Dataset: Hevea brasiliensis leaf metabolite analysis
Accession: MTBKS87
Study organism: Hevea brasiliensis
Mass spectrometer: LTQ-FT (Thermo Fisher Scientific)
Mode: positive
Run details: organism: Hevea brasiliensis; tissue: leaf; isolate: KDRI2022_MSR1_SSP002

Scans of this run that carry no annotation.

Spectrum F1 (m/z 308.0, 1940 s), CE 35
strong (>30%): 244.1 265.9 280.0
medium (5-30%): 175.1 202.0 208.1 209.2 245.1
weak (<5%): 180.0 216.0 223.0 237.9

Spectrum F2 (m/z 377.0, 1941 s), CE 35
strong (>30%): 308.0 309.0

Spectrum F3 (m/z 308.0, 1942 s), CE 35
strong (>30%): 244.1 266.0 280.0
medium (5-30%): 175.1 202.0 208.1 209.2 245.1
weak (<5%): 180.1 216.1 223.0 238.0

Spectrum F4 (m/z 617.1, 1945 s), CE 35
strong (>30%): 331.1
medium (5-30%): 309.0 471.1
weak (<5%): 589.2

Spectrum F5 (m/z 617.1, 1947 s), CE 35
strong (>30%): 331.1
medium (5-30%): 309.0 471.1 589.1
weak (<5%): 599.3

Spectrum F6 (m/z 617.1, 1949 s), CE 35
strong (>30%): 331.1
medium (5-30%): 309.1 471.1 589.2

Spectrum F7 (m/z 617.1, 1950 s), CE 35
strong (>30%): 331.2
medium (5-30%): 309.0 471.2 589.3

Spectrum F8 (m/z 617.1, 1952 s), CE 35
strong (>30%): 331.1
medium (5-30%): 309.1 471.1 589.3

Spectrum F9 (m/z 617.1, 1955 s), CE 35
strong (>30%): 331.1
medium (5-30%): 309.1 471.2 589.2
weak (<5%): 599.3

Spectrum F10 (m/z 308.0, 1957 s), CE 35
strong (>30%): 244.1 265.9 280.0
medium (5-30%): 175.0 202.0 208.1 209.1 245.1
weak (<5%): 180.1 216.1 223.0 238.0

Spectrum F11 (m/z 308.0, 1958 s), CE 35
strong (>30%): 244.1 265.9 280.0
medium (5-30%): 175.1 202.1 208.1 209.1 245.1
weak (<5%): 180.1 223.0 238.1

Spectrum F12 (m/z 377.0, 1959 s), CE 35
strong (>30%): 308.0 309.0

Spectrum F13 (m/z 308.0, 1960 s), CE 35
strong (>30%): 244.0 265.9 280.0
medium (5-30%): 175.1 202.0 208.1 209.1 245.1
weak (<5%): 180.1 216.0 238.0

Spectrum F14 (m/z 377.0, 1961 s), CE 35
strong (>30%): 308.0 309.0

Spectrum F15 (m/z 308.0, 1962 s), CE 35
strong (>30%): 244.1 266.0 280.0
medium (5-30%): 175.0 202.1 208.1 209.1 245.1
weak (<5%): 180.0 223.1 238.0

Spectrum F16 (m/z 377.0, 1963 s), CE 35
strong (>30%): 308.0 309.0

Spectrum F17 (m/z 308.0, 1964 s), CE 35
strong (>30%): 244.1 266.0 280.0
medium (5-30%): 175.1 202.1 208.1 209.1 245.1
weak (<5%): 180.1 216.0 223.0 238.0

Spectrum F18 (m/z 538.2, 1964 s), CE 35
strong (>30%): 481.4 494.3 508.2 520.1 521.2 529.5
medium (5-30%): 203.1 248.5 311.3 323.4 336.9 340.9 375.2 376.4 391.6 392.5 393.6 395.6 407.3 417.3 425.6 432.1 435.2 449.1 459.5 463.4 464.3 466.7 470.9 476.4 490.2 495.1 503.4 510.3 517.8 530.4

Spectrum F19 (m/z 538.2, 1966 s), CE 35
strong (>30%): 393.9 508.1 520.2 521.0 529.2 530.1
medium (5-30%): 203.1 310.2 311.2 322.1 322.9 330.5 332.7 340.8 347.3 376.3 396.2 403.8 426.3 434.8 435.6 439.5 462.2 470.0 476.0 476.7 481.1 482.0 490.3 493.4 494.1 508.8 509.7 510.5 517.2 523.1

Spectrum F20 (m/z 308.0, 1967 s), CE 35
strong (>30%): 244.0 266.0 280.0
medium (5-30%): 175.0 202.1 208.1 209.1 245.1
weak (<5%): 180.1 216.1 223.0 238.1

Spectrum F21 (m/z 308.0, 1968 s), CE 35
strong (>30%): 244.1 266.0 280.0
medium (5-30%): 175.0 202.0 208.1 209.1 245.1
weak (<5%): 180.2 216.1 223.0 238.0

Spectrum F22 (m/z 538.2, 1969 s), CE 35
strong (>30%): 340.9 425.9 476.3 494.3 508.3 510.4 520.4 529.3
medium (5-30%): 206.2 311.3 323.2 358.2 362.3 376.1 379.2 390.2 393.7 418.5 419.5 429.4 446.2 451.2 466.3 469.8 471.0 475.2 478.2 478.9 481.2 482.0 499.4 501.9 506.8 514.2 521.2 530.3

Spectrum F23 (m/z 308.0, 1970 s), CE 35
strong (>30%): 244.1 266.0 280.0
medium (5-30%): 175.1 202.1 208.1 209.1 245.0
weak (<5%): 180.1 216.1 223.0 238.0

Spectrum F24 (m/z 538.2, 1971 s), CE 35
strong (>30%): 476.3 494.2 508.1 520.4
medium (5-30%): 221.1 234.9 297.2 308.5 322.2 340.0 341.1 347.8 393.5 394.4 395.4 417.1 418.8 419.7 421.4 425.9 436.4 448.3 450.7 457.3 469.9 470.9 475.4 480.8 481.8 495.5 496.1 509.1 510.0 517.6 521.4 529.6

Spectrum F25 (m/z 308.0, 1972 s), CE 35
strong (>30%): 244.0 266.0 280.0
medium (5-30%): 175.0 202.0 208.1 209.2 245.1
weak (<5%): 180.2 216.1 238.0

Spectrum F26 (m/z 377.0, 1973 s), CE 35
strong (>30%): 308.0 309.0

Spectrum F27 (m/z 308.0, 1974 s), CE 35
strong (>30%): 244.0 265.9 280.0
medium (5-30%): 175.1 202.0 208.1 209.2 245.1
weak (<5%): 180.2 216.0 223.1 238.1

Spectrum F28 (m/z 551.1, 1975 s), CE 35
strong (>30%): 303.1
weak (<5%): 345.1 533.1

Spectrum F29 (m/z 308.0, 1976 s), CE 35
strong (>30%): 244.0 265.9 280.0
medium (5-30%): 175.0 202.1 208.1 209.2 245.1
weak (<5%): 180.1 223.0 238.1

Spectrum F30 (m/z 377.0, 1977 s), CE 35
strong (>30%): 309.0
medium (5-30%): 308.0
